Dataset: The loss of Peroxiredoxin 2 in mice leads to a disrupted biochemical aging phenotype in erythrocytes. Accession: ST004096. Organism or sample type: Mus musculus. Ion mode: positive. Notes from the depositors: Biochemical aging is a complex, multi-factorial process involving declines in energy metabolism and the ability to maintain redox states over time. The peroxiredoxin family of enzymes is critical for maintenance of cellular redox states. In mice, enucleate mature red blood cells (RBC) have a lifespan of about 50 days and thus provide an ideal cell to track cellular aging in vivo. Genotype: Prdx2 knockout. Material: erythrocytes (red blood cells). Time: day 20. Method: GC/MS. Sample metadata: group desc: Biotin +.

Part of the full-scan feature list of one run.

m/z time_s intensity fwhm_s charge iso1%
206.5 685 1.9e5 1 - -
133.1 685 1.0e5 2 - -
221.1 687 1.0e5 1 - -
74.8 687 8.1e4 2 - -
146.2 687 6.7e4 3 - -
355.2 687 1.0e5 1 - -
69.0 688 6.2e4 2 - -
206.6 688 1.8e5 2 - -
132.9 688 7.1e4 4 - -
206.2 691 7.5e4 4 - -
191.2 691 7.6e4 4 - -
74.6 691 1.3e5 2 - -
221.2 692 6.5e4 2 - -
319.2 692 1.6e5 1 1 30
265.3 692 1.2e5 2 1 20
291.2 692 1.0e5 1 1 18
129.1 692 9.3e4 1 - -
205.3 692 7.4e4 2 - -
149.2 692 6.2e4 1 1 20
131.2 692 5.9e4 2 - -
204.1 692 1.9e5 2 - -
72.2 692 1.4e5 2 - -
148.2 692 9.9e4 2 - -
265.1 692 8.4e4 2 1 28
95.9 692 6.6e4 2 - -
190.1 692 6.5e4 2 - -
119.1 692 6.4e4 1 - -
315.1 693 8.4e4 1 - -
208.2 694 1.5e5 13 - -
209.2 695 1.0e5 1 - -
96.2 695 6.0e4 2 - -
206.4 696 7.6e4 3 - -
207.8 696 7.9e4 1 - -
273.9 697 2.3e5 1 - -
115.1 697 9.1e4 2 - -
118.3 697 8.7e4 1 - -
120.2 697 8.6e4 1 - -
135.2 697 6.7e4 2 - -
76.1 697 6.6e4 2 - -
149.1 697 6.5e4 2 - -
89.0 697 6.3e4 2 - -
85.3 697 5.7e4 1 - -
78.0 697 2.1e5 1 - -
69.1 697 2.0e5 1 - -
77.2 697 1.7e5 2 - -
119.1 697 1.6e5 1 - -
134.2 697 1.5e5 1 - -
65.1 697 1.4e5 1 - -
56.1 697 1.4e5 1 - -
298.5 697 1.4e5 2 - -
72.2 697 1.2e5 2 - -
146.2 697 1.1e5 2 - -
79.1 697 1.0e5 2 - -
67.0 697 9.7e4 1 - -
358.2 697 8.0e4 2 - -
84.7 697 8.0e4 1 - -
117.3 697 7.5e4 2 - -
70.1 697 7.2e4 2 - -
131.0 697 7.1e4 2 - -
314.5 697 6.3e4 2 - -
357.2 697 1.9e5 1 - -
217.3 697 1.7e5 2 - -
315.3 697 1.5e5 2 1 34
243.3 697 1.3e5 1 1 7
103.1 697 1.3e5 1 - -
218.2 697 1.2e5 1 - -
132.3 697 1.0e5 2 - -
301.2 697 9.8e4 1 - -
128.8 697 6.2e4 1 - -
190.8 697 5.7e4 2 - -
219.2 698 6.4e4 1 - -
356.6 698 5.9e4 2 - -
96.1 698 7.3e4 2 - -
72.5 701 1.5e5 2 - -
281.1 701 1.0e5 1 - -
93.1 702 6.1e4 3 - -
193.1 702 5.8e4 2 - -
206.5 703 8.1e4 2 - -
221.1 703 6.3e4 2 - -
221.4 703 5.9e4 2 1 18
206.2 705 7.4e4 4 - -
281.3 706 7.6e4 2 - -
305.3 707 6.2e4 1 - -
77.2 708 5.9e4 3 - -
209.1 709 9.7e4 4 - -
206.2 709 7.6e4 3 - -
57.1 709 8.1e4 3 - -
327.4 709 1.3e5 1 - -
103.0 709 7.1e4 1 - -
76.9 710 1.2e5 2 - -
206.6 711 1.8e5 4 - -
280.2 711 6.1e4 1 - -
96.1 712 7.8e4 4 - -
210.3 712 6.7e4 3 - -
68.7 712 6.8e4 2 - -
69.1 713 6.6e4 2 - -
193.1 713 7.7e4 2 - -
146.3 714 7.0e4 1 - -
280.9 715 1.0e5 2 - -
389.4 715 7.1e4 1 - -
